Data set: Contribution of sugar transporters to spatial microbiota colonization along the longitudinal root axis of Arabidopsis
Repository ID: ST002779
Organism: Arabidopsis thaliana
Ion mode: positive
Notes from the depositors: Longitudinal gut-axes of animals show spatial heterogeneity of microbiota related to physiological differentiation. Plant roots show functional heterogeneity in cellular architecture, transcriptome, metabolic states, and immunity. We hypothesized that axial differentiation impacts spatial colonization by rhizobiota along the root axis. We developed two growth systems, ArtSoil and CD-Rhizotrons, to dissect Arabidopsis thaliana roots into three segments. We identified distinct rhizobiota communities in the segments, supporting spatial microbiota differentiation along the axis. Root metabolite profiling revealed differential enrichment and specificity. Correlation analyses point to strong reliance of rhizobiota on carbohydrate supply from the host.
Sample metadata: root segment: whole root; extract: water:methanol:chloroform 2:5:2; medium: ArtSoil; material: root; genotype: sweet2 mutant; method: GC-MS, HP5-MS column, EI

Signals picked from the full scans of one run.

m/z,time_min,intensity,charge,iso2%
188.1,14.75,1.2e4,-,-
261.1,14.75,1.1e4,-,-
200.1,14.75,1.1e4,-,-
248.1,14.75,1.0e4,-,-
334.1,14.75,9.4e3,-,-
303.1,14.75,9.2e3,-,-
389.2,14.75,9.0e3,-,-
317.1,14.75,9.0e3,-,-
359.2,14.75,8.9e3,-,-
554.3,14.75,8.5e3,1,-
170.0,14.75,8.4e3,-,-
168.1,14.75,8.3e3,-,-
198.0,14.75,7.6e3,-,-
241.1,14.75,7.5e3,-,-
257.1,14.75,7.3e3,-,-
155.0,14.75,7.3e3,-,-
286.1,14.75,7.1e3,1,-
196.1,14.75,7.0e3,-,-
346.1,14.75,6.5e3,-,-
71.1,14.75,6.4e3,-,-
342.1,14.75,6.1e3,-,-
350.1,14.75,6.0e3,-,-
480.3,14.75,5.9e3,1,28
171.0,14.75,5.9e3,-,-
236.1,14.75,5.6e3,-,-
152.0,14.75,5.5e3,-,-
140.0,14.75,5.0e3,-,-
434.2,14.75,4.7e3,-,-
272.1,14.75,4.5e3,-,-
180.0,14.75,4.4e3,-,-
523.3,14.75,4.3e3,-,-
379.2,14.75,4.2e3,1,-
347.1,14.75,4.1e3,-,-
98.0,14.75,4.0e3,-,-
405.2,14.75,3.5e3,-,-
381.2,14.75,3.5e3,1,19
182.0,14.75,3.5e3,-,-
314.1,14.75,3.4e3,-,-
289.1,14.75,3.3e3,-,-
110.0,14.75,3.2e3,-,-
421.2,14.75,3.1e3,-,-
348.1,14.75,3.1e3,-,-
409.2,14.75,3.0e3,1,-
408.2,14.75,2.8e3,-,-
199.0,14.75,2.8e3,-,-
81.0,14.75,2.8e3,-,-
227.1,14.75,2.6e3,-,-
407.1,14.75,2.5e3,-,-
253.0,14.75,2.4e3,-,-
406.2,14.75,2.1e3,-,-
226.0,14.75,2.0e3,-,-
352.1,14.75,1.9e3,-,-
238.0,14.75,1.8e3,-,-
125.0,14.75,1.8e3,-,-
404.2,14.75,1.7e3,-,-
268.1,14.76,1.6e4,-,-
304.1,14.76,1.4e4,-,-
242.1,14.76,1.3e4,-,-
259.1,14.76,1.2e4,-,-
336.1,14.76,1.1e4,1,16
271.1,14.76,7.5e3,-,-
433.2,14.76,6.4e3,-,-
393.2,14.76,6.4e3,1,18
360.1,14.76,6.0e3,1,25
254.1,14.76,5.9e3,-,-
422.2,14.76,4.9e3,-,-
328.1,14.76,4.8e3,-,-
107.0,14.76,4.5e3,-,-
249.0,14.76,3.9e3,-,-
288.1,14.76,3.9e3,-,-
68.0,14.76,3.3e3,-,-
363.2,14.76,3.0e3,-,-
255.1,14.76,2.5e3,-,-
423.2,14.76,2.5e3,1,11
524.3,14.76,2.5e3,-,-
435.2,14.76,2.4e3,-,-
166.0,14.76,2.4e3,-,-
329.1,14.76,2.2e3,-,-
213.1,14.76,2.1e3,-,-
139.0,14.76,3.1e3,-,-
174.1,14.80,1.1e4,-,-
156.1,14.80,7.6e3,-,-
317.2,14.80,7.2e3,-,-
318.2,14.80,2.9e3,-,-
313.2,14.80,2.0e3,-,-
188.1,14.81,6.1e3,-,-
518.3,14.81,3.6e3,1,25
273.1,14.81,3.7e3,-,-
172.0,14.82,3.8e3,-,-
154.1,14.82,1.0e4,-,-
155.0,14.82,2.9e3,-,-
271.1,14.82,2.0e3,-,-
303.1,14.82,8.1e3,1,-
254.1,14.82,4.2e3,1,-
406.1,14.82,3.1e3,1,18
185.0,14.82,2.3e3,-,-
258.1,14.82,2.2e3,-,-
334.1,14.82,1.8e3,-,-
389.1,14.86,1.7e3,-,-
299.2,14.88,5.9e3,-,-
324.1,14.90,3.6e3,1,13
294.1,14.90,3.1e3,-,-
317.1,14.90,2.8e3,-,-
99.0,14.90,3.2e3,-,-
96.0,14.90,3.0e3,-,-
84.0,14.90,2.6e3,-,-
390.2,14.90,2.5e3,1,-
263.0,14.90,2.3e3,-,-
240.1,14.90,2.3e3,-,-
249.1,14.90,2.1e3,-,-
86.0,14.90,2.0e3,-,-
256.1,14.90,1.9e3,-,-
214.1,14.91,1.6e4,-,-
143.1,14.91,1.4e4,1,-
306.1,14.91,1.3e4,-,-
337.2,14.91,1.1e4,-,-
172.1,14.91,9.7e3,-,-
243.1,14.91,9.2e3,-,-
173.1,14.91,8.6e3,-,-
83.0,14.91,7.5e3,-,-
269.1,14.91,7.2e3,-,-
145.0,14.91,7.1e3,-,-
247.1,14.91,7.1e3,-,-
132.0,14.91,5.7e3,-,-
115.0,14.91,5.5e3,-,-
188.1,14.91,5.5e3,-,-
270.1,14.91,5.4e3,-,-
374.1,14.91,5.3e3,1,-
262.1,14.91,5.3e3,-,-
114.0,14.91,4.5e3,-,-
178.0,14.91,4.2e3,-,-
210.1,14.91,3.9e3,1,19
464.2,14.91,3.9e3,1,-
333.1,14.91,3.8e3,-,-
87.0,14.91,3.5e3,-,-
260.1,14.91,3.4e3,-,-
196.0,14.91,3.3e3,1,-
106.0,14.91,3.2e3,-,-
209.0,14.91,3.2e3,-,-
228.0,14.91,3.2e3,-,-
154.0,14.91,2.8e3,-,-
170.0,14.91,2.8e3,-,-
343.1,14.91,2.6e3,-,-
111.0,14.91,2.1e3,-,-
155.0,14.91,2.0e3,-,-
448.2,14.91,2.0e3,-,-
379.1,14.91,1.8e3,1,-
168.0,14.91,1.8e3,-,-
268.1,14.91,1.6e4,-,-
234.1,14.91,1.6e4,-,-
278.1,14.91,1.4e4,-,-
376.2,14.91,1.3e4,1,18
186.1,14.91,1.3e4,-,-
274.1,14.91,1.3e4,-,-
101.0,14.91,1.3e4,-,-
203.1,14.91,1.2e4,-,-
175.0,14.91,1.1e4,1,-
300.1,14.91,1.0e4,1,-
246.1,14.91,9.5e3,-,-
102.1,14.91,9.3e3,-,-
169.0,14.91,8.7e3,-,-
244.1,14.91,8.6e3,-,-
245.1,14.91,8.3e3,-,-
242.1,14.91,8.3e3,-,-
279.1,14.91,7.9e3,-,-
273.1,14.91,7.9e3,-,-
116.1,14.91,7.5e3,-,-
216.1,14.91,7.4e3,-,-
232.1,14.91,7.3e3,-,-
365.2,14.91,6.8e3,1,18
215.0,14.91,6.7e3,-,-
275.1,14.91,6.1e3,-,-
302.1,14.91,5.6e3,-,-
304.1,14.91,5.4e3,-,-
331.1,14.91,5.1e3,-,-
332.1,14.91,5.1e3,-,-
259.1,14.91,4.9e3,-,-
187.1,14.91,4.8e3,-,-
342.1,14.91,4.5e3,-,-
338.2,14.91,4.2e3,-,-
128.0,14.91,4.2e3,-,-
265.1,14.91,4.1e3,1,26
142.0,14.91,4.0e3,-,-
174.0,14.91,3.8e3,-,-
88.0,14.91,3.3e3,-,-
364.1,14.91,3.3e3,-,-
276.1,14.91,3.3e3,-,-
182.0,14.91,3.2e3,-,-
480.3,14.91,2.9e3,-,-
339.1,14.91,2.9e3,1,-
303.1,14.91,2.9e3,-,-
248.1,14.91,2.8e3,-,-
151.0,14.91,2.7e3,-,-
141.0,14.91,2.6e3,-,-
358.1,14.91,2.6e3,-,-
171.0,14.91,2.6e3,-,-
179.0,14.91,2.4e3,-,-
349.1,14.91,2.3e3,-,-
82.0,14.91,2.1e3,-,-
241.0,14.91,2.0e3,-,-
330.1,14.91,2.0e3,-,-
316.1,14.91,2.0e3,-,-
284.0,14.91,2.0e3,-,-
185.0,14.91,1.9e3,-,-
402.2,14.91,1.8e3,-,-
347.1,14.91,5.4e3,1,-
344.1,14.91,5.0e3,1,26
97.0,14.91,3.8e3,-,-
113.0,14.91,3.7e3,-,-
334.1,14.91,3.0e3,-,-
200.0,14.91,2.9e3,-,-
261.1,14.91,2.1e3,-,-
61.0,14.91,2.1e3,-,-
405.1,14.91,2.1e3,-,-
180.0,14.91,1.8e3,-,-
202.1,14.92,7.8e3,-,-
466.2,14.92,1.9e3,-,-
328.1,14.93,3.7e3,-,-
280.1,14.95,2.5e3,-,-
245.0,14.97,3.5e3,-,-
390.1,14.97,2.0e3,1,20
299.2,14.97,2.4e3,-,-
244.1,15.01,5.8e3,-,-
205.1,15.01,1.1e4,1,-
319.1,15.02,1.1e4,1,16
307.1,15.02,2.4e3,-,-
204.1,15.03,6.5e3,-,-
325.1,15.03,1.9e3,-,-
188.0,15.07,2.5e3,-,-
160.0,15.08,2.9e3,-,-
319.1,15.08,3.5e3,-,-
333.1,15.09,7.0e3,-,-
205.1,15.09,6.7e3,-,-
259.0,15.09,2.5e3,-,-
206.0,15.09,1.8e3,-,-
345.1,15.09,1.8e3,-,-
332.1,15.10,1.6e4,-,-
334.1,15.10,3.4e3,-,-
359.0,15.10,2.2e3,-,-
357.0,15.13,2.0e3,1,-
281.0,15.13,1.5e4,1,21
221.0,15.13,9.6e3,1,15
355.1,15.13,6.1e3,1,-
341.0,15.13,5.6e3,1,25
504.2,15.13,3.6e3,-,-
266.9,15.13,1.9e3,-,-
326.9,15.13,1.8e3,-,-
429.1,15.13,7.3e3,1,30
207.0,15.13,7.1e3,-,-
503.1,15.13,6.1e3,-,-
415.0,15.13,3.3e3,1,-
505.1,15.13,2.6e3,1,23
72.1,15.16,4.4e3,-,-
271.1,15.17,3.3e3,1,-
333.1,15.17,1.8e3,-,-
361.2,15.17,1.3e4,1,16
189.0,15.17,4.3e3,-,-
243.1,15.17,4.2e3,-,-
332.1,15.17,3.8e3,-,-
244.1,15.17,2.1e3,-,-
161.0,15.17,1.8e3,-,-
204.1,15.17,8.3e3,-,-
103.0,15.17,7.3e3,-,-
169.0,15.17,4.4e3,-,-
191.0,15.17,3.4e3,-,-
170.0,15.17,3.1e3,-,-
331.1,15.17,1.9e3,-,-
129.0,15.18,5.3e3,-,-
319.1,15.18,2.8e3,-,-
331.1,15.24,1.9e3,-,-
156.1,15.26,8.7e3,1,-
97.0,15.26,1.7e3,-,-
334.1,15.32,1.9e3,-,-
319.1,15.33,6.8e3,1,20
143.0,15.33,3.7e3,-,-
292.1,15.33,3.5e3,-,-
244.1,15.33,3.3e3,-,-
229.1,15.33,2.8e3,-,-
101.0,15.33,2.8e3,-,-
171.0,15.33,1.7e3,-,-
189.0,15.33,1.3e4,-,-
243.1,15.33,6.9e3,-,-
231.1,15.33,5.5e3,-,-
169.0,15.33,5.1e3,-,-
271.1,15.33,4.0e3,-,-
170.0,15.33,3.7e3,-,-
221.0,15.33,3.6e3,-,-
72.1,15.33,2.9e3,-,-
245.1,15.33,2.7e3,-,-
331.1,15.33,2.3e3,-,-
163.0,15.33,2.3e3,1,-
345.1,15.33,2.2e3,-,-
116.0,15.33,2.0e3,-,-
232.0,15.33,1.9e3,-,-
160.0,15.33,1.8e3,-,-
230.0,15.33,1.8e3,-,-
158.0,15.33,1.8e3,-,-
119.0,15.33,1.7e3,-,-
361.2,15.34,1.5e4,1,18
103.0,15.34,1.4e4,1,-
129.0,15.34,1.4e4,-,-
133.0,15.34,9.9e3,-,-
117.0,15.34,7.9e3,-,-
305.1,15.34,6.2e3,1,23
157.0,15.34,6.0e3,-,-
332.1,15.34,4.9e3,-,-
333.1,15.34,4.5e3,-,-
130.0,15.34,4.3e3,-,-
190.1,15.34,4.2e3,-,-
89.0,15.34,3.6e3,-,-
161.0,15.34,2.2e3,-,-
317.1,15.34,2.2e3,-,-
175.0,15.34,2.1e3,-,-
233.1,15.34,1.8e3,-,-
203.1,15.34,5.0e3,-,-
291.1,15.34,3.8e3,-,-
435.2,15.34,3.0e3,-,-
145.0,15.34,1.9e3,-,-
291.1,15.39,3.7e3,-,-
175.1,15.44,3.1e3,-,-
423.2,15.44,2.3e3,1,18
382.1,15.44,1.9e3,1,-
237.1,15.44,6.0e3,1,9
333.2,15.44,3.5e3,1,15
161.0,15.44,2.3e3,1,-
201.1,15.44,2.3e3,-,-
277.1,15.44,1.7e3,-,-
193.0,15.44,1.7e3,-,-
348.2,15.44,3.2e3,-,-
203.0,15.44,2.1e3,-,-
211.0,15.46,4.5e3,1,-
243.0,15.46,2.9e3,-,-
340.0,15.47,1.9e3,1,22
447.1,15.48,2.5e3,1,29
411.1,15.50,3.1e3,1,17
174.0,15.50,1.7e3,-,-
230.1,15.51,2.5e3,-,-
117.0,15.53,1.4e4,1,-
116.1,15.53,7.7e3,-,-
161.0,15.53,3.2e3,-,-
361.2,15.53,4.2e3,1,15
160.0,15.54,1.9e3,-,-
286.2,15.54,7.9e3,1,10
102.0,15.55,2.1e3,-,-
189.0,15.55,1.2e4,-,-
129.0,15.55,8.0e3,-,-
359.1,15.55,7.9e3,-,-
191.0,15.55,6.7e3,-,-
435.2,15.55,6.3e3,1,23
229.1,15.55,6.0e3,-,-
220.1,15.55,2.6e3,-,-
279.1,15.55,2.4e3,-,-
192.0,15.55,1.9e3,-,-
307.1,15.55,1.1e4,1,11
306.1,15.55,1.0e4,-,-
204.0,15.55,9.8e3,-,-
277.1,15.55,9.5e3,-,-
334.1,15.55,8.7e3,-,-
433.2,15.55,8.4e3,-,-
157.0,15.55,6.7e3,1,15
331.1,15.55,5.5e3,-,-
143.0,15.55,4.9e3,-,-
345.1,15.55,3.4e3,1,21
245.1,15.55,3.3e3,-,-
360.1,15.55,3.3e3,-,-
332.1,15.55,2.3e3,-,-
423.1,15.55,2.0e3,-,-
407.1,15.55,1.8e3,1,25
221.1,15.56,6.0e3,1,23
434.2,15.56,4.0e3,-,-
335.1,15.56,4.0e3,1,9
291.1,15.56,3.6e3,-,-
278.1,15.56,3.3e3,-,-
190.0,15.56,3.1e3,-,-
231.1,15.56,1.9e3,-,-
297.1,15.57,3.1e3,1,29
270.2,15.58,2.7e3,-,-
281.0,15.58,2.4e3,-,-
295.0,15.59,2.6e3,-,-
140.0,15.60,3.2e3,-,-
246.1,15.61,4.1e3,1,16
290.0,15.61,2.3e3,-,-
88.0,15.63,1.9e3,-,-
134.0,15.63,1.4e4,-,-
67.1,15.63,1.4e4,-,-
111.1,15.63,1.3e4,-,-
89.0,15.63,9.4e3,-,-
109.1,15.63,9.3e3,-,-
99.1,15.63,8.6e3,-,-
227.1,15.63,8.4e3,1,-
112.1,15.63,7.4e3,-,-
215.1,15.63,7.3e3,-,-
283.2,15.63,6.1e3,1,-
101.0,15.63,5.6e3,-,-
93.0,15.63,5.6e3,-,-
115.0,15.63,5.4e3,-,-
199.1,15.63,5.3e3,1,-
157.0,15.63,5.2e3,-,-
241.1,15.63,5.1e3,-,-
96.1,15.63,4.6e3,-,-
